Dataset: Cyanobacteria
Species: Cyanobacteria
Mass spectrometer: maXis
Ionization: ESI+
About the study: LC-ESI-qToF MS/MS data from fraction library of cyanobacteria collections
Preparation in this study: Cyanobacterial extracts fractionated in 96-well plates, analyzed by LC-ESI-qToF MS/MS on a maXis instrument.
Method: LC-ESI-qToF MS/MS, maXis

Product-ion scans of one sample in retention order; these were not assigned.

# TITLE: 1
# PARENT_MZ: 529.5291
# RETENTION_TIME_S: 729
|Peak m/z|INTENSITY|
|:-:|:-:|
|226.9508|153|
|242.2829|99|
|270.3165|201|
|283.3132|152|
|312.3253|561|
|313.3288|151|
|314.3328|91|
|340.3561|382|
|341.3601|250|
|509.5593|96|
|526.5543|947|
|527.4064|1000|
|527.5054|96|
|527.5593|993|

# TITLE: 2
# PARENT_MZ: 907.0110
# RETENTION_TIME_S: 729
|Peak m/z|INTENSITY|
|:-:|:-:|
|158.9677|156|
|191.0751|124|
|226.9515|1000|
|362.9317|202|
|371.1877|118|
|430.9088|174|
|491.4413|122|
|498.8985|166|
|634.8729|311|
|770.8481|162|
|771.4844|120|
|903.5648|149|
|904.5689|328|
|904.8843|120|

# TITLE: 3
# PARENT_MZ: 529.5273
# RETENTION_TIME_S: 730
|Peak m/z|INTENSITY|
|:-:|:-:|
|226.9512|174|
|242.2851|111|
|254.2808|83|
|256.9615|75|
|270.3203|101|
|282.3112|84|
|312.3252|389|
|313.3267|165|
|322.3499|79|
|340.3556|228|
|341.3622|230|
|526.5562|885|
|527.4091|1000|
|527.5608|973|

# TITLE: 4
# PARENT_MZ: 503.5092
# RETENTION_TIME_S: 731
|Peak m/z|INTENSITY|
|:-:|:-:|
|226.9495|466|
|258.1490|474|
|275.1033|481|
|275.2016|744|
|280.1592|459|
|301.1883|443|
|371.1682|451|
|437.2332|970|
|460.4559|451|
|499.9862|519|
|500.5150|436|
|501.3306|564|
|501.3930|1000|
|501.5230|609|

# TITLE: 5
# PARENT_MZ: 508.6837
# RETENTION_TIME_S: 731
|Peak m/z|INTENSITY|
|:-:|:-:|
|215.0547|350|
|217.2047|343|
|252.2749|364|
|265.9695|371|
|282.9537|350|
|284.3377|392|
|312.3362|343|
|315.1875|405|
|438.2417|790|
|494.4956|1000|
|505.3394|440|
|505.4124|979|
|506.3105|419|
|506.5408|846|

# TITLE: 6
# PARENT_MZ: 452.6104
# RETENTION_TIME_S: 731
|Peak m/z|INTENSITY|
|:-:|:-:|
|125.0570|712|
|166.0621|666|
|205.1998|1000|
|249.0773|727|
|254.2761|666|
|273.9494|939|
|329.1328|697|
|371.1566|682|
|393.4189|636|
|433.3279|742|
|443.8411|666|
|449.2061|682|
|450.2567|697|
|450.4158|666|

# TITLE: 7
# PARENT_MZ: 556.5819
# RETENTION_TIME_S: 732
|Peak m/z|INTENSITY|
|:-:|:-:|
|149.0548|355|
|216.9203|329|
|218.0824|388|
|287.1225|362|
|310.3350|316|
|312.3362|349|
|348.8809|342|
|352.8962|513|
|361.1246|349|
|540.5063|322|
|553.4248|1000|
|553.6126|533|
|553.6489|349|
|554.4171|460|

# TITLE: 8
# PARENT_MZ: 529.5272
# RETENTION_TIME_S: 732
|Peak m/z|INTENSITY|
|:-:|:-:|
|158.9617|87|
|226.9525|117|
|242.2791|94|
|312.3258|341|
|313.3319|227|
|314.3305|98|
|340.3548|448|
|341.3615|155|
|526.2870|94|
|526.4781|147|
|526.5548|1000|
|527.4081|539|
|527.4885|152|
|527.5608|830|

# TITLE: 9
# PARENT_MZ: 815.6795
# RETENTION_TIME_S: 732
|Peak m/z|INTENSITY|
|:-:|:-:|
|226.9499|1000|
|230.9911|394|
|243.1652|434|
|294.9353|418|
|425.2682|533|
|504.4095|590|
|541.3347|418|
|586.4053|410|
|659.4910|434|
|725.8154|410|
|803.5193|410|
|811.6072|500|
|812.6420|476|
|813.6325|664|

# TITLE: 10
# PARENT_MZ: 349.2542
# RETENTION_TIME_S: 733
|Peak m/z|INTENSITY|
|:-:|:-:|
|206.1700|424|
|347.1282|1000|
|347.1657|830|
|347.2569|396|

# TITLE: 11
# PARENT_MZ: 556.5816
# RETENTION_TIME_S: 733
|Peak m/z|INTENSITY|
|:-:|:-:|
|200.9523|416|
|256.9643|425|
|259.1730|416|
|265.9709|487|
|272.1576|540|
|352.8961|522|
|354.9801|451|
|379.1806|416|
|411.2259|442|
|553.2877|495|
|553.4282|903|
|554.2565|425|
|554.3811|637|
|554.4255|1000|

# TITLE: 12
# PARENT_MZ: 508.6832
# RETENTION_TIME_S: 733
|Peak m/z|INTENSITY|
|:-:|:-:|
|243.1094|174|
|256.2986|215|
|257.2961|157|
|270.3126|154|
|438.2376|169|
|441.2969|253|
|450.8016|154|
|469.3274|198|
|494.4965|471|
|505.4157|1000|
|505.5368|232|
|506.4197|323|
|506.5285|378|
|506.5600|154|
